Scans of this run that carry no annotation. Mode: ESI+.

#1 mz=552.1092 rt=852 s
| m/z | rel. int. |
|---|---|
| 165.1781 | 10 |
| 171.0982 | 16 |
| 184.1467 | 7 |
| 199.9167 | 11 |
| 227.0480 | 25 |
| 228.1521 | 9 |
| 229.8970 | 7 |
| 270.7095 | 12 |
| 280.0535 | 6 |
| 283.0251 | 10 |
| 283.9965 | 9 |
| 293.8029 | 8 |
| 298.2326 | 79 |
| 299.2227 | 11 |
| 308.9314 | 8 |
| 325.1201 | 13 |
| 326.9556 | 9 |
| 329.0896 | 8 |
| 339.2115 | 8 |
| 377.8993 | 12 |
| 380.1472 | 7 |
| 381.0875 | 8 |
| 393.0219 | 6 |
| 394.0504 | 9 |
| 424.9499 | 12 |
| 465.1362 | 14 |
| 466.0056 | 6 |
| 490.3343 | 7 |
| 505.1798 | 13 |
| 507.1229 | 6 |
| 532.3274 | 7 |
| 533.1845 | 13 |
| 533.3995 | 7 |
| 534.9664 | 40 |
| 535.3170 | 100 |
| 535.9329 | 11 |

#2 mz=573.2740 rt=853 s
| m/z | rel. int. |
|---|---|
| 217.0218 | 4 |
| 232.9810 | 5 |
| 235.1003 | 3 |
| 253.1111 | 6 |
| 254.0860 | 3 |
| 257.2299 | 5 |
| 284.0745 | 5 |
| 316.9304 | 4 |
| 331.0493 | 4 |
| 342.9685 | 7 |
| 370.9756 | 4 |
| 372.0391 | 12 |
| 373.1315 | 4 |
| 469.3405 | 4 |
| 473.2718 | 3 |
| 485.2404 | 3 |
| 486.1288 | 4 |
| 513.2972 | 24 |
| 514.3810 | 3 |
| 527.2308 | 4 |
| 537.4468 | 4 |
| 553.3340 | 7 |
| 553.9994 | 5 |
| 554.3436 | 9 |
| 555.2574 | 15 |
| 555.4276 | 5 |
| 571.3501 | 100 |

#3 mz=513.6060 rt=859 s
| m/z | rel. int. |
|---|---|
| 168.0844 | 9 |
| 195.0530 | 7 |
| 211.8967 | 13 |
| 216.9740 | 31 |
| 227.1212 | 13 |
| 228.9864 | 30 |
| 229.9189 | 47 |
| 245.0842 | 8 |
| 256.1110 | 29 |
| 262.1469 | 8 |
| 271.0529 | 36 |
| 282.9611 | 28 |
| 289.0231 | 31 |
| 304.0231 | 11 |
| 311.0529 | 9 |
| 321.1771 | 12 |
| 327.0463 | 100 |
| 328.0010 | 9 |
| 359.1469 | 9 |
| 364.0861 | 19 |
| 365.2400 | 11 |
| 367.1996 | 9 |
| 397.1024 | 53 |
| 415.9280 | 15 |
| 443.1783 | 11 |
| 450.3034 | 16 |
| 454.1779 | 13 |
| 457.0915 | 10 |
| 459.0528 | 10 |
| 466.2711 | 13 |
| 493.1764 | 22 |
| 494.3173 | 65 |
| 495.2701 | 70 |
| 496.2987 | 25 |
| 511.0391 | 11 |
| 511.2751 | 15 |

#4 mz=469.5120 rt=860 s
| m/z | rel. int. |
|---|---|
| 134.9593 | 10 |
| 160.0217 | 9 |
| 176.9905 | 21 |
| 216.0259 | 4 |
| 221.0211 | 5 |
| 226.8096 | 12 |
| 226.9579 | 6 |
| 239.0529 | 6 |
| 240.1778 | 5 |
| 240.9903 | 4 |
| 270.1743 | 67 |
| 282.9990 | 100 |
| 284.0282 | 11 |
| 285.0253 | 11 |
| 288.2409 | 18 |
| 290.0851 | 7 |
| 294.8966 | 5 |
| 313.1469 | 12 |
| 323.8028 | 6 |
| 350.9279 | 8 |
| 354.8346 | 7 |
| 360.9906 | 6 |
| 374.1472 | 10 |
| 386.8069 | 6 |
| 387.9859 | 11 |
| 398.2411 | 5 |
| 405.0840 | 6 |
| 434.9312 | 8 |
| 448.7717 | 6 |
| 449.9944 | 11 |
| 450.2555 | 12 |
| 450.7372 | 44 |
| 451.0836 | 45 |
| 451.8777 | 6 |
| 452.1113 | 25 |
| 453.0842 | 14 |

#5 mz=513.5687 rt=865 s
| m/z | rel. int. |
|---|---|
| 171.1781 | 6 |
| 226.8636 | 7 |
| 227.0374 | 9 |
| 227.9180 | 11 |
| 228.1260 | 9 |
| 228.9695 | 5 |
| 241.1466 | 7 |
| 266.7090 | 6 |
| 283.1371 | 37 |
| 314.1167 | 6 |
| 326.9760 | 100 |
| 331.0843 | 7 |
| 348.0541 | 6 |
| 355.3654 | 15 |
| 364.9594 | 6 |
| 390.9623 | 6 |
| 391.2570 | 14 |
| 398.2375 | 20 |
| 407.0625 | 8 |
| 421.2406 | 18 |
| 440.1155 | 7 |
| 455.2765 | 5 |
| 457.0135 | 7 |
| 465.0848 | 6 |
| 466.2412 | 5 |
| 467.4568 | 7 |
| 472.1784 | 12 |
| 482.1656 | 7 |
| 493.1158 | 16 |
| 494.0220 | 9 |
| 495.0790 | 77 |
| 495.8909 | 18 |
| 496.1409 | 23 |
| 497.0528 | 6 |
| 499.9923 | 7 |
| 511.0823 | 23 |

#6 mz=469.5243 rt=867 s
| m/z | rel. int. |
|---|---|
| 149.0654 | 19 |
| 173.9906 | 18 |
| 198.9279 | 22 |
| 213.1154 | 12 |
| 234.7717 | 11 |
| 235.0259 | 17 |
| 252.8341 | 19 |
| 270.1463 | 6 |
| 270.7744 | 15 |
| 273.1158 | 8 |
| 275.2715 | 11 |
| 282.9549 | 81 |
| 283.9901 | 9 |
| 334.8033 | 13 |
| 341.0842 | 9 |
| 358.2100 | 7 |
| 373.9593 | 12 |
| 385.0872 | 9 |
| 390.8782 | 9 |
| 398.1157 | 11 |
| 406.4282 | 18 |
| 421.0363 | 12 |
| 422.0898 | 20 |
| 423.1783 | 6 |
| 424.1960 | 11 |
| 425.0163 | 17 |
| 425.2533 | 6 |
| 426.7404 | 16 |
| 426.9675 | 11 |
| 429.0844 | 16 |
| 450.1052 | 30 |
| 450.4604 | 8 |
| 450.7525 | 31 |
| 451.1149 | 100 |
| 452.1863 | 41 |
| 467.0422 | 21 |

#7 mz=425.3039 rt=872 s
| m/z | rel. int. |
|---|---|
| 130.1468 | 41 |
| 136.9590 | 7 |
| 151.1071 | 15 |
| 156.9589 | 8 |
| 164.8972 | 13 |
| 194.9593 | 22 |
| 211.0218 | 8 |
| 221.0220 | 19 |
| 225.1769 | 5 |
| 229.0534 | 9 |
| 241.2094 | 23 |
| 242.0519 | 5 |
| 243.1767 | 4 |
| 260.0218 | 13 |
| 271.2092 | 6 |
| 282.1779 | 6 |
| 294.0844 | 28 |
| 312.1457 | 5 |
| 324.2399 | 3 |
| 336.0529 | 35 |
| 343.9480 | 10 |
| 351.0838 | 10 |
| 373.2090 | 10 |
| 377.9615 | 13 |
| 378.3774 | 4 |
| 384.0530 | 4 |
| 391.0523 | 3 |
| 405.0096 | 7 |
| 405.9907 | 8 |
| 406.7729 | 6 |
| 407.1420 | 100 |

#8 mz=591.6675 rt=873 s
| m/z | rel. int. |
|---|---|
| 205.0211 | 8 |
| 264.9592 | 8 |
| 277.1467 | 9 |
| 283.0941 | 11 |
| 291.0368 | 8 |
| 296.1793 | 8 |
| 309.1354 | 7 |
| 315.9907 | 7 |
| 321.0216 | 10 |
| 334.1780 | 8 |
| 396.1469 | 16 |
| 401.2095 | 9 |
| 416.9781 | 15 |
| 419.0739 | 29 |
| 433.0727 | 7 |
| 445.2418 | 10 |
| 458.8666 | 9 |
| 461.2296 | 17 |
| 475.1904 | 9 |
| 488.1595 | 8 |
| 497.0276 | 7 |
| 507.2372 | 7 |
| 508.8345 | 7 |
| 529.1467 | 12 |
| 531.3616 | 13 |
| 543.1594 | 7 |
| 543.4637 | 9 |
| 545.2404 | 7 |
| 551.0846 | 13 |
| 571.3591 | 40 |
| 572.2186 | 9 |
| 572.4034 | 20 |
| 573.2542 | 53 |
| 574.4686 | 46 |
| 575.6468 | 14 |
| 589.3213 | 100 |

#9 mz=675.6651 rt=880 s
| m/z | rel. int. |
|---|---|
| 209.0094 | 5 |
| 282.9486 | 5 |
| 285.0298 | 5 |
| 319.0258 | 12 |
| 366.0532 | 5 |
| 389.0010 | 94 |
| 389.8901 | 23 |
| 390.0469 | 6 |
| 390.9655 | 9 |
| 417.0676 | 11 |
| 418.9638 | 89 |
| 420.0015 | 31 |
| 437.1011 | 8 |
| 440.2407 | 5 |
| 458.9722 | 12 |
| 463.2360 | 12 |
| 501.1341 | 6 |
| 502.2361 | 10 |
| 503.3189 | 6 |
| 515.3007 | 7 |
| 521.1533 | 7 |
| 529.1970 | 8 |
| 541.2047 | 100 |
| 542.2720 | 34 |
| 543.3239 | 9 |
| 585.5081 | 9 |
| 587.3474 | 6 |
| 645.4455 | 24 |
| 654.3206 | 20 |
| 654.6900 | 6 |
| 655.3096 | 32 |
| 656.3663 | 15 |
| 657.4036 | 50 |
| 658.4300 | 25 |
| 671.4611 | 9 |
| 673.5302 | 6 |

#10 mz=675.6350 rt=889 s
| m/z | rel. int. |
|---|---|
| 192.9905 | 16 |
| 242.8655 | 19 |
| 264.1737 | 18 |
| 271.0166 | 21 |
| 309.0555 | 20 |
| 320.9279 | 21 |
| 335.1419 | 16 |
| 335.9978 | 25 |
| 389.0193 | 37 |
| 391.0214 | 25 |
| 393.1478 | 19 |
| 416.9750 | 34 |
| 418.9493 | 51 |
| 446.1373 | 23 |
| 447.1759 | 18 |
| 489.2090 | 23 |
| 501.2162 | 45 |
| 503.2050 | 36 |
| 516.3537 | 20 |
| 532.1157 | 17 |
| 541.1738 | 25 |
| 545.1628 | 29 |
| 549.3026 | 26 |
| 561.3300 | 17 |
| 583.4916 | 25 |
| 585.2808 | 32 |
| 591.0220 | 19 |
| 614.6158 | 17 |
| 640.3423 | 16 |
| 655.3691 | 38 |
| 656.5739 | 48 |
| 657.3554 | 18 |
| 658.3046 | 18 |
| 659.3889 | 19 |
| 665.1478 | 31 |
| 673.4865 | 100 |

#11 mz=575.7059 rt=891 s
| m/z | rel. int. |
|---|---|
| 208.9284 | 12 |
| 253.0907 | 96 |
| 253.9230 | 12 |
| 266.8969 | 19 |
| 271.1089 | 12 |
| 283.1567 | 15 |
| 291.1578 | 18 |
| 296.8658 | 15 |
| 319.0629 | 20 |
| 330.7719 | 16 |
| 337.0217 | 13 |
| 355.0845 | 12 |
| 362.9591 | 16 |
| 375.1479 | 13 |
| 393.1027 | 27 |
| 405.0226 | 23 |
| 429.2718 | 15 |
| 441.1125 | 25 |
| 457.2645 | 14 |
| 459.2226 | 19 |
| 461.0533 | 14 |
| 470.0876 | 13 |
| 487.1874 | 13 |
| 503.0849 | 15 |
| 513.3672 | 18 |
| 515.3481 | 12 |
| 518.1317 | 17 |
| 555.2968 | 53 |
| 556.2421 | 14 |
| 556.7733 | 14 |
| 557.2163 | 12 |
| 557.4640 | 14 |
| 557.6491 | 16 |
| 558.4917 | 16 |
| 559.2587 | 100 |
| 573.2651 | 65 |

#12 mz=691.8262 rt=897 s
| m/z | rel. int. |
|---|---|
| 213.9594 | 19 |
| 309.1786 | 62 |
| 332.8341 | 14 |
| 350.2109 | 16 |
| 379.0219 | 18 |
| 408.1466 | 15 |
| 417.9594 | 16 |
| 436.0699 | 17 |
| 438.0550 | 17 |
| 455.1156 | 18 |
| 503.3344 | 19 |
| 505.1608 | 23 |
| 517.2344 | 100 |
| 520.2917 | 28 |
| 521.0533 | 14 |
| 525.3347 | 18 |
| 545.4027 | 34 |
| 550.4594 | 17 |
| 561.1470 | 16 |
| 564.0531 | 14 |
| 577.1558 | 17 |
| 590.2402 | 20 |
| 600.5549 | 27 |
| 627.5845 | 17 |
| 629.4282 | 14 |
| 646.3400 | 18 |
| 671.5306 | 25 |
| 673.3511 | 20 |
| 674.5729 | 22 |
| 678.8675 | 29 |
| 685.3245 | 52 |
| 686.3283 | 69 |
| 687.4009 | 76 |
| 687.6594 | 14 |
| 688.5002 | 40 |
| 689.5784 | 35 |

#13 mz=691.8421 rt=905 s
| m/z | rel. int. |
|---|---|
| 264.9286 | 47 |
| 269.3264 | 50 |
| 273.0224 | 47 |
| 310.0865 | 33 |
| 337.1155 | 34 |
| 342.3350 | 62 |
| 350.9460 | 65 |
| 365.9596 | 38 |
| 367.1471 | 38 |
| 376.9151 | 39 |
| 391.0281 | 72 |
| 391.7719 | 50 |
| 409.0851 | 100 |
| 421.1279 | 37 |
| 430.0530 | 36 |
| 441.1487 | 35 |
| 476.0847 | 68 |
| 516.2095 | 33 |
| 517.1363 | 35 |
| 534.4282 | 38 |
| 549.4429 | 67 |
| 551.3119 | 37 |
| 563.3123 | 36 |
| 567.3090 | 37 |
| 571.3986 | 53 |
| 578.2920 | 58 |
| 645.3475 | 33 |
| 653.5040 | 50 |
| 657.3032 | 39 |
| 659.4474 | 71 |
| 662.6469 | 34 |
| 671.2758 | 64 |
| 672.3753 | 71 |
| 673.4293 | 76 |
| 678.8972 | 93 |
| 689.5512 | 83 |

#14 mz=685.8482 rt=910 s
| m/z | rel. int. |
|---|---|
| 240.9903 | 9 |
| 344.0222 | 14 |
| 350.9904 | 11 |
| 393.0418 | 9 |
| 405.1267 | 13 |
| 427.0567 | 14 |
| 429.0771 | 15 |
| 467.1155 | 12 |
| 489.3145 | 15 |
| 515.1729 | 16 |
| 537.3967 | 12 |
| 541.3344 | 11 |
| 545.2654 | 22 |
| 547.2723 | 15 |
| 566.9604 | 10 |
| 570.3037 | 11 |
| 599.9905 | 17 |
| 608.3034 | 14 |
| 615.3748 | 100 |
| 615.5560 | 64 |
| 616.4837 | 55 |
| 617.4888 | 28 |
| 626.3473 | 15 |
| 640.4315 | 26 |
| 648.4376 | 19 |
| 665.3708 | 12 |
| 665.5681 | 13 |
| 665.7681 | 10 |
| 666.3842 | 10 |
| 666.6545 | 9 |
| 666.9049 | 12 |
| 667.5642 | 12 |
| 668.4639 | 9 |
| 669.4019 | 16 |
| 683.3492 | 28 |
| 683.8162 | 11 |

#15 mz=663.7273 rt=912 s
| m/z | rel. int. |
|---|---|
| 495.1528 | 33 |
| 496.1654 | 18 |
| 551.2265 | 90 |
| 552.2016 | 25 |
| 607.3274 | 100 |
| 608.3207 | 31 |
| 661.5723 | 4 |

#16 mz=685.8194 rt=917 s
| m/z | rel. int. |
|---|---|
| 280.9596 | 7 |
| 282.2120 | 11 |
| 286.9830 | 6 |
| 377.2740 | 7 |
| 395.0849 | 5 |
| 404.9916 | 10 |
| 409.1081 | 5 |
| 428.7292 | 6 |
| 429.1338 | 7 |
| 435.1468 | 6 |
| 438.0844 | 5 |
| 439.1506 | 4 |
| 460.0844 | 5 |
| 469.2412 | 5 |
| 495.3033 | 8 |
| 543.3091 | 10 |
| 545.3350 | 4 |
| 547.2958 | 4 |
| 572.3343 | 5 |
| 573.2934 | 6 |
| 597.3506 | 6 |
| 613.3036 | 5 |
| 615.4651 | 100 |
| 616.4040 | 47 |
| 617.5805 | 11 |
| 640.3407 | 7 |
| 641.3659 | 5 |
| 644.3661 | 6 |
| 649.5831 | 9 |
| 665.6501 | 5 |
| 666.5522 | 11 |
| 666.7764 | 5 |
| 667.2534 | 9 |
| 676.1781 | 10 |
| 679.3969 | 5 |
| 683.4602 | 10 |

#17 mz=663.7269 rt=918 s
| m/z | rel. int. |
|---|---|
| 481.0273 | 3 |
| 489.1537 | 5 |
| 495.1222 | 28 |
| 496.1923 | 15 |
| 508.3108 | 3 |
| 547.2759 | 4 |
| 549.1763 | 3 |
| 551.2260 | 100 |
| 551.7963 | 5 |
| 552.2217 | 28 |
| 568.3032 | 3 |
| 607.3110 | 68 |
| 608.2769 | 29 |
| 643.7188 | 3 |
| 647.4055 | 3 |
| 661.5185 | 6 |

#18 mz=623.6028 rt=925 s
| m/z | rel. int. |
|---|---|
| 220.9449 | 46 |
| 242.8031 | 53 |
| 266.9197 | 31 |
| 279.9280 | 40 |
| 312.9549 | 32 |
| 313.1069 | 34 |
| 327.1105 | 81 |
| 335.1470 | 33 |
| 337.0289 | 39 |
| 338.1618 | 43 |
| 339.0544 | 31 |
| 374.9412 | 50 |
| 379.7113 | 31 |
| 380.0773 | 39 |
| 381.2073 | 31 |
| 491.1596 | 45 |
| 502.1798 | 48 |
| 519.3586 | 60 |
| 524.6466 | 54 |
| 551.4530 | 65 |
| 555.0860 | 31 |
| 563.2843 | 39 |
| 575.4351 | 32 |
| 576.2942 | 36 |
| 577.4100 | 32 |
| 585.3965 | 36 |
| 587.4231 | 51 |
| 599.4413 | 60 |
| 601.4712 | 34 |
| 604.3805 | 76 |
| 605.4729 | 40 |
| 606.0847 | 32 |
| 607.1980 | 54 |
| 607.4966 | 100 |
| 621.1805 | 60 |
| 621.3517 | 61 |

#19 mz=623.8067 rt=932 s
| m/z | rel. int. |
|---|---|
| 278.0219 | 21 |
| 305.9596 | 27 |
| 313.1129 | 33 |
| 315.9916 | 29 |
| 321.0674 | 41 |
| 321.3333 | 25 |
| 342.2092 | 24 |
| 344.9905 | 29 |
| 361.0845 | 30 |
| 367.1636 | 85 |
| 372.0855 | 26 |
| 376.8970 | 32 |
| 381.1613 | 24 |
| 393.0219 | 24 |
| 395.0635 | 49 |
| 401.3345 | 61 |
| 418.1154 | 22 |
| 458.0534 | 27 |
| 477.3970 | 25 |
| 485.1779 | 42 |
| 490.1795 | 52 |
| 499.0983 | 73 |
| 506.4285 | 46 |
| 507.1157 | 38 |
| 510.9913 | 40 |
| 512.9309 | 25 |
| 513.1118 | 41 |
| 539.1793 | 35 |
| 553.2436 | 53 |
| 579.2407 | 31 |
| 581.2405 | 28 |
| 603.4625 | 77 |
| 604.0912 | 36 |
| 604.3193 | 64 |
| 605.4094 | 100 |
| 621.3058 | 73 |

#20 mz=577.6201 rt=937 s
| m/z | rel. int. |
|---|---|
| 195.0381 | 5 |
| 253.0719 | 100 |
| 254.0606 | 9 |
| 336.8654 | 3 |
| 393.0436 | 10 |
| 531.2743 | 4 |
| 558.3973 | 3 |
| 559.1770 | 10 |
| 560.2185 | 4 |
| 575.3020 | 15 |
| 575.4847 | 5 |

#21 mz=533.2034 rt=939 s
| m/z | rel. int. |
|---|---|
| 164.8808 | 4 |
| 188.9938 | 4 |
| 194.8695 | 9 |
| 207.0220 | 5 |
| 208.9908 | 9 |
| 220.1482 | 5 |
| 231.0542 | 6 |
| 232.8078 | 9 |
| 253.0622 | 10 |
| 281.0220 | 11 |
| 310.1152 | 8 |
| 310.8026 | 4 |
| 338.1173 | 13 |
| 345.0214 | 4 |
| 345.9908 | 7 |
| 349.0463 | 28 |
| 350.1043 | 15 |
| 358.2096 | 12 |
| 403.0668 | 18 |
| 428.9486 | 10 |
| 446.9279 | 13 |
| 449.1926 | 7 |
| 451.0522 | 10 |
| 451.2835 | 4 |
| 475.1155 | 11 |
| 477.1104 | 8 |
| 487.1754 | 6 |
| 489.0645 | 26 |
| 513.4514 | 10 |
| 514.7655 | 15 |
| 514.9375 | 4 |
| 515.2123 | 100 |
| 516.2106 | 23 |
| 519.4280 | 19 |
| 531.1874 | 43 |
| 531.4895 | 4 |

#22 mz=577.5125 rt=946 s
| m/z | rel. int. |
|---|---|
| 204.8968 | 9 |
| 232.1155 | 13 |
| 253.0566 | 59 |
| 265.0532 | 12 |
| 270.9962 | 13 |
| 277.1717 | 9 |
| 282.1051 | 9 |
| 283.2092 | 8 |
| 295.1154 | 8 |
| 313.1155 | 16 |
| 323.1158 | 11 |
| 324.0859 | 11 |
| 367.1495 | 9 |
| 393.0267 | 13 |
| 393.2366 | 10 |
| 394.1126 | 11 |
| 395.0340 | 14 |
| 405.0680 | 22 |
| 415.0310 | 13 |
| 421.0229 | 7 |
| 447.2343 | 13 |
| 459.3350 | 16 |
| 461.0848 | 8 |
| 495.3090 | 9 |
| 519.2015 | 26 |
| 529.3347 | 13 |
| 531.2295 | 11 |
| 533.0864 | 13 |
| 557.1749 | 21 |
| 557.4091 | 8 |
| 558.1276 | 16 |
| 559.0277 | 39 |
| 559.2391 | 37 |
| 559.6544 | 9 |
| 560.1896 | 37 |
| 575.3982 | 100 |

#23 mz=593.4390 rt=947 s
| m/z | rel. int. |
|---|---|
| 163.9592 | 19 |
| 173.1465 | 14 |
| 182.9337 | 20 |
| 185.0529 | 18 |
| 195.0137 | 19 |
| 198.9874 | 37 |
| 199.1651 | 16 |
| 211.8968 | 21 |
| 228.8966 | 14 |
| 283.1782 | 16 |
| 284.0952 | 20 |
| 303.0841 | 21 |
| 342.9739 | 17 |
| 353.0650 | 15 |
| 361.1156 | 17 |
| 369.0326 | 21 |
| 435.0536 | 17 |
| 459.2719 | 17 |
| 466.2070 | 28 |
| 473.0845 | 14 |
| 481.0217 | 31 |
| 482.1162 | 14 |
| 483.0840 | 15 |
| 509.1353 | 57 |
| 518.9912 | 21 |
| 544.8661 | 35 |
| 545.2908 | 16 |
| 549.3652 | 22 |
| 573.4068 | 100 |
| 574.0895 | 22 |
| 574.3662 | 29 |
| 575.1018 | 19 |
| 575.4025 | 31 |
| 575.6764 | 19 |
| 576.4155 | 29 |
| 591.1418 | 24 |

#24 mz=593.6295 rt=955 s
| m/z | rel. int. |
|---|---|
| 170.8967 | 32 |
| 185.1783 | 36 |
| 227.0220 | 37 |
| 229.1805 | 21 |
| 248.9902 | 19 |
| 298.1469 | 38 |
| 313.1543 | 60 |
| 314.1165 | 17 |
| 317.0811 | 85 |
| 335.0467 | 46 |
| 336.0217 | 24 |
| 356.0219 | 23 |
| 361.1159 | 34 |
| 362.0841 | 36 |
| 377.0841 | 30 |
| 381.1159 | 31 |
| 383.0849 | 23 |
| 408.9592 | 28 |
| 413.0724 | 31 |
| 436.9906 | 20 |
| 449.0840 | 17 |
| 463.1080 | 38 |
| 468.9905 | 20 |
| 502.4593 | 33 |
| 509.0529 | 19 |
| 510.2931 | 44 |
| 511.1466 | 18 |
| 533.2094 | 21 |
| 547.2720 | 41 |
| 572.4980 | 25 |
| 573.4519 | 100 |
| 574.2345 | 58 |
| 574.4276 | 76 |
| 575.2571 | 40 |
| 577.7444 | 18 |
| 591.4510 | 39 |

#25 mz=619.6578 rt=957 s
| m/z | rel. int. |
|---|---|
| 184.9304 | 20 |
| 243.1156 | 13 |
| 255.0919 | 15 |
| 263.0844 | 16 |
| 269.0570 | 23 |
| 283.1744 | 24 |
| 319.1911 | 13 |
| 332.8979 | 17 |
| 334.9279 | 11 |
| 337.2415 | 16 |
| 361.9594 | 13 |
| 365.0845 | 18 |
| 406.9596 | 15 |
| 415.9589 | 11 |
| 429.2729 | 11 |
| 436.8736 | 19 |
| 437.0803 | 22 |
| 490.8350 | 13 |
| 491.1254 | 14 |
| 492.9593 | 29 |
| 519.1812 | 13 |
| 557.1157 | 12 |
| 558.1783 | 14 |
| 559.2737 | 12 |
| 561.2731 | 11 |
| 561.8035 | 12 |
| 571.6798 | 13 |
| 573.4377 | 12 |
| 585.3063 | 12 |
| 599.4296 | 76 |
| 600.3512 | 25 |
| 601.2408 | 11 |
| 601.5741 | 16 |
| 602.3265 | 13 |
| 603.3149 | 100 |
| 617.3954 | 36 |

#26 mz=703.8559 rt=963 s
| m/z | rel. int. |
|---|---|
| 191.2422 | 12 |
| 256.9836 | 4 |
| 263.0115 | 14 |
| 284.9136 | 13 |
| 391.1166 | 4 |
| 418.9405 | 68 |
| 419.9320 | 7 |
| 420.1170 | 5 |
| 421.0166 | 4 |
| 473.9909 | 3 |
| 525.0405 | 3 |
| 531.3341 | 5 |
| 547.2366 | 7 |
| 563.1155 | 4 |
| 563.4182 | 10 |
| 563.5954 | 5 |
| 569.2520 | 100 |
| 570.2025 | 20 |
| 570.4305 | 15 |
| 571.2209 | 7 |
| 584.8344 | 9 |
| 633.5192 | 6 |
| 635.4221 | 11 |
| 636.3655 | 3 |
| 683.9019 | 12 |
| 684.3510 | 8 |
| 685.4802 | 4 |
| 686.0840 | 4 |
| 687.4604 | 5 |
| 701.3911 | 7 |

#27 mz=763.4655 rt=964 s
| m/z | rel. int. |
|---|---|
| 561.4128 | 4 |
| 681.4238 | 100 |
| 682.4143 | 46 |
| 683.3333 | 11 |

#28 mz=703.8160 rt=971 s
| m/z | rel. int. |
|---|---|
| 309.1636 | 21 |
| 389.0898 | 15 |
| 402.0216 | 17 |
| 418.8032 | 18 |
| 419.0008 | 84 |
| 470.0844 | 28 |
| 476.0841 | 15 |
| 478.0841 | 26 |
| 481.8658 | 29 |
| 503.1686 | 62 |
| 505.3031 | 21 |
| 529.3087 | 32 |
| 530.0555 | 23 |
| 533.2721 | 24 |
| 543.4301 | 21 |
| 544.1805 | 22 |
| 547.6156 | 22 |
| 559.2119 | 18 |
| 563.3875 | 69 |
| 563.5999 | 20 |
| 569.2399 | 70 |
| 569.4486 | 22 |
| 570.3132 | 44 |
| 588.3658 | 20 |
| 607.2593 | 18 |
| 615.4284 | 19 |
| 621.4137 | 22 |
| 641.8040 | 17 |
| 644.4592 | 26 |
| 657.6099 | 22 |
| 659.0844 | 17 |
| 676.4286 | 19 |
| 683.4288 | 32 |
| 684.1781 | 25 |
| 685.3588 | 43 |
| 701.3770 | 100 |

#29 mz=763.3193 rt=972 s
| m/z | rel. int. |
|---|---|
| 233.2402 | 7 |
| 261.1985 | 8 |
| 283.0938 | 5 |
| 377.0529 | 4 |
| 409.9594 | 8 |
| 423.0844 | 5 |
| 458.9600 | 4 |
| 467.3685 | 11 |
| 480.2050 | 13 |
| 481.2090 | 6 |
| 482.2451 | 10 |
| 498.0215 | 6 |
| 498.3323 | 5 |
| 500.1971 | 9 |
| 534.0531 | 8 |
| 548.3609 | 7 |
| 562.1896 | 18 |
| 563.3975 | 8 |
| 581.1238 | 5 |
| 622.4489 | 6 |
| 663.4456 | 16 |
| 663.8103 | 8 |
| 664.3889 | 17 |
| 680.8228 | 8 |
| 681.4464 | 16 |
| 682.4352 | 100 |
| 683.3721 | 19 |
| 684.3613 | 14 |
| 715.5714 | 10 |
| 725.0846 | 9 |
| 726.7412 | 5 |
| 734.5218 | 10 |
| 743.6186 | 8 |
| 743.8292 | 7 |
| 745.4328 | 10 |
| 761.4433 | 7 |

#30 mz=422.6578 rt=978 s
| m/z | rel. int. |
|---|---|
| 134.0656 | 21 |
| 148.0970 | 12 |
| 322.1035 | 8 |
| 336.1213 | 100 |
| 337.0831 | 28 |
| 338.0276 | 3 |
| 350.2028 | 7 |
| 351.0614 | 5 |

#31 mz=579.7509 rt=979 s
| m/z | rel. int. |
|---|---|
| 244.8969 | 13 |
| 259.1259 | 30 |
| 265.0220 | 25 |
| 278.0936 | 21 |
| 278.2722 | 47 |
| 281.0926 | 33 |
| 297.1474 | 14 |
| 305.0843 | 30 |
| 321.0530 | 23 |
| 323.1348 | 15 |
| 326.9722 | 92 |
| 329.2405 | 25 |
| 339.0840 | 15 |
| 341.0538 | 10 |
| 346.8974 | 20 |
| 348.8967 | 17 |
| 362.0455 | 12 |
| 404.9571 | 18 |
| 405.8730 | 16 |
| 411.0528 | 22 |
| 425.9905 | 13 |
| 432.9278 | 11 |
| 451.1469 | 11 |
| 452.9632 | 21 |
| 466.3657 | 21 |
| 467.2717 | 18 |
| 468.8650 | 13 |
| 469.0898 | 15 |
| 489.2405 | 15 |
| 521.3341 | 14 |
| 532.2103 | 30 |
| 533.3511 | 25 |
| 538.9910 | 25 |
| 549.3084 | 29 |
| 560.3571 | 100 |
| 562.1475 | 12 |

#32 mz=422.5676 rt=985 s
| m/z | rel. int. |
|---|---|
| 134.0513 | 5 |
| 148.0349 | 15 |
| 195.0269 | 4 |
| 322.0734 | 6 |
| 323.1297 | 4 |
| 336.1196 | 100 |
| 337.0945 | 25 |
| 338.0504 | 5 |
| 350.1054 | 13 |
| 351.1600 | 12 |
| 365.1942 | 3 |

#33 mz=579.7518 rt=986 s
| m/z | rel. int. |
|---|---|
| 198.9727 | 6 |
| 213.8029 | 4 |
| 216.8344 | 5 |
| 226.9081 | 100 |
| 227.8340 | 4 |
| 234.0530 | 4 |
| 239.0587 | 9 |
| 254.7414 | 8 |
| 271.0419 | 7 |
| 327.0711 | 23 |
| 336.1154 | 4 |
| 354.0240 | 5 |
| 362.1466 | 5 |
| 377.0063 | 4 |
| 377.8623 | 4 |
| 404.9609 | 7 |
| 405.1026 | 5 |
| 406.1483 | 7 |
| 408.8968 | 5 |
| 411.1476 | 6 |
| 425.1465 | 5 |
| 425.9906 | 8 |
| 439.1662 | 6 |
| 447.1039 | 12 |
| 448.2716 | 8 |
| 466.3027 | 4 |
| 498.3034 | 4 |
| 515.1779 | 5 |
| 559.2443 | 12 |
| 560.2880 | 21 |
| 560.6689 | 11 |
| 561.1486 | 7 |
| 561.3397 | 9 |
| 561.8971 | 5 |
| 562.2440 | 5 |
| 577.3246 | 16 |

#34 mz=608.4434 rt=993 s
| m/z | rel. int. |
|---|---|
| 185.0843 | 43 |
| 224.9908 | 37 |
| 253.0062 | 35 |
| 271.1285 | 89 |
| 272.0268 | 79 |
| 283.2720 | 33 |
| 312.9592 | 47 |
| 338.9641 | 83 |
| 346.9603 | 95 |
| 348.1155 | 39 |
| 359.0534 | 56 |
| 405.1157 | 83 |
| 425.0567 | 41 |
| 441.1778 | 31 |
| 450.1468 | 59 |
| 463.0528 | 73 |
| 476.1017 | 31 |
| 491.2093 | 70 |
| 495.1471 | 50 |
| 497.1777 | 34 |
| 509.3654 | 48 |
| 519.3342 | 56 |
| 535.1163 | 60 |
| 551.3296 | 55 |
| 552.1781 | 37 |
| 561.2095 | 31 |
| 565.3552 | 71 |
| 569.2096 | 100 |
| 573.3652 | 63 |
| 580.2100 | 31 |
| 581.1156 | 33 |
| 590.3064 | 43 |
| 591.1709 | 56 |
| 591.3822 | 66 |
| 592.3353 | 41 |
| 606.4574 | 96 |

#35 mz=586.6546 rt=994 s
| m/z | rel. int. |
|---|---|
| 371.0807 | 15 |
| 474.1720 | 76 |
| 475.2096 | 28 |
| 530.2605 | 100 |
| 531.2859 | 20 |

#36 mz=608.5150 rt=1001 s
| m/z | rel. int. |
|---|---|
| 230.1779 | 30 |
| 238.9315 | 48 |
| 253.0529 | 21 |
| 262.0424 | 15 |
| 291.9900 | 16 |
| 292.8970 | 23 |
| 298.9279 | 43 |
| 322.0839 | 28 |
| 326.9881 | 35 |
| 339.0843 | 100 |
| 363.1779 | 24 |
| 384.2718 | 26 |
| 392.9907 | 31 |
| 434.0850 | 54 |
| 437.0763 | 35 |
| 439.2091 | 27 |
| 463.1159 | 32 |
| 495.0226 | 20 |
| 504.9920 | 83 |
| 511.1479 | 40 |
| 529.2739 | 20 |
| 530.2719 | 50 |
| 537.3032 | 46 |
| 540.9284 | 47 |
| 547.2100 | 21 |
| 551.1919 | 58 |
| 561.1176 | 20 |
| 563.3524 | 42 |
| 565.3027 | 25 |
| 570.4281 | 34 |
| 576.2720 | 49 |
| 580.1776 | 26 |
| 590.2721 | 75 |
| 591.1782 | 64 |
| 606.2931 | 80 |
| 606.6295 | 28 |

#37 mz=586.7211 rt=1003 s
| m/z | rel. int. |
|---|---|
| 227.8656 | 6 |
| 308.9614 | 7 |
| 328.8658 | 7 |
| 370.9829 | 87 |
| 372.0810 | 9 |
| 401.0846 | 4 |
| 444.2110 | 4 |
| 469.1161 | 5 |
| 474.1857 | 68 |
| 475.1292 | 21 |
| 479.1785 | 5 |
| 489.3663 | 4 |
| 504.0653 | 7 |
| 516.8344 | 4 |
| 528.1466 | 5 |
| 530.2554 | 100 |
| 531.2408 | 22 |
| 540.1675 | 5 |
| 565.4614 | 4 |
| 567.2499 | 10 |
| 568.4303 | 4 |
| 568.8708 | 6 |
| 569.3067 | 9 |
| 584.4532 | 4 |

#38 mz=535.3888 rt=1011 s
| m/z | rel. int. |
|---|---|
| 167.0842 | 13 |
| 192.9288 | 29 |
| 194.8964 | 16 |
| 205.0526 | 15 |
| 211.0530 | 19 |
| 221.9284 | 35 |
| 234.9283 | 16 |
| 240.9907 | 16 |
| 247.0531 | 22 |
| 253.0952 | 100 |
| 254.1782 | 52 |
| 292.0840 | 26 |
| 295.0528 | 17 |
| 298.0571 | 47 |
| 299.1466 | 22 |
| 362.0527 | 12 |
| 377.9935 | 20 |
| 384.8575 | 45 |
| 388.9915 | 12 |
| 404.1153 | 34 |
| 404.9865 | 32 |
| 424.9974 | 40 |
| 428.0236 | 14 |
| 445.0220 | 43 |
| 447.0846 | 19 |
| 453.1462 | 53 |
| 477.4711 | 12 |
| 499.1470 | 12 |
| 508.1784 | 13 |
| 515.2092 | 16 |
| 516.1494 | 34 |
| 516.4435 | 21 |
| 517.1638 | 36 |
| 518.9280 | 18 |
| 533.1069 | 12 |
| 533.3991 | 25 |

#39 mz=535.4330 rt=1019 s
| m/z | rel. int. |
|---|---|
| 157.0023 | 57 |
| 160.1470 | 37 |
| 193.1153 | 27 |
| 204.9294 | 33 |
| 209.0226 | 48 |
| 227.0446 | 36 |
| 253.9904 | 31 |
| 270.2406 | 36 |
| 270.9905 | 35 |
| 283.1479 | 36 |
| 302.9591 | 45 |
| 333.2406 | 29 |
| 380.9278 | 27 |
| 402.1153 | 41 |
| 403.3031 | 74 |
| 403.9904 | 44 |
| 422.1469 | 37 |
| 445.0531 | 78 |
| 450.9167 | 72 |
| 451.6778 | 47 |
| 451.9363 | 36 |
| 453.2173 | 93 |
| 453.6520 | 28 |
| 454.0560 | 30 |
| 467.0304 | 42 |
| 467.7405 | 34 |
| 472.2717 | 41 |
| 474.2511 | 40 |
| 479.1468 | 42 |
| 489.0031 | 51 |
| 493.5067 | 88 |
| 516.1161 | 100 |
| 516.6183 | 28 |
| 517.4590 | 35 |
| 519.1783 | 46 |
| 533.2637 | 60 |

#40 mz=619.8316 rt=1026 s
| m/z | rel. int. |
|---|---|
| 226.9272 | 33 |
| 241.1590 | 61 |
| 248.8966 | 18 |
| 256.1779 | 23 |
| 309.1155 | 21 |
| 321.1356 | 62 |
| 326.1154 | 24 |
| 339.0533 | 34 |
| 366.0534 | 33 |
| 391.0219 | 30 |
| 405.0219 | 21 |
| 419.0576 | 22 |
| 420.0849 | 26 |
| 435.6512 | 20 |
| 436.9969 | 44 |
| 437.1316 | 20 |
| 456.0338 | 41 |
| 457.2174 | 100 |
| 464.3030 | 25 |
| 480.4908 | 27 |
| 487.1382 | 29 |
| 490.0840 | 27 |
| 536.8634 | 30 |
| 538.3870 | 22 |
| 543.9309 | 25 |
| 555.4324 | 47 |
| 557.5255 | 24 |
| 575.4461 | 81 |
| 600.1544 | 22 |
| 600.5278 | 36 |
| 601.4897 | 58 |
| 602.4014 | 32 |
| 602.5551 | 32 |
| 603.0900 | 74 |
| 603.4216 | 34 |
| 617.4396 | 30 |

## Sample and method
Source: Fungi
Instrument: amaZon X
Preparation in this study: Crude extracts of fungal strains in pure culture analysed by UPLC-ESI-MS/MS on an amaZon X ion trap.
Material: crude extract of pure fungal culture
Setting: root endosphere isolate
Method: UPLC-ESI-MS/MS, amaZon X
Data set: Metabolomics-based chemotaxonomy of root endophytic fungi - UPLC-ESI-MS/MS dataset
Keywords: Endophytes, Fungi
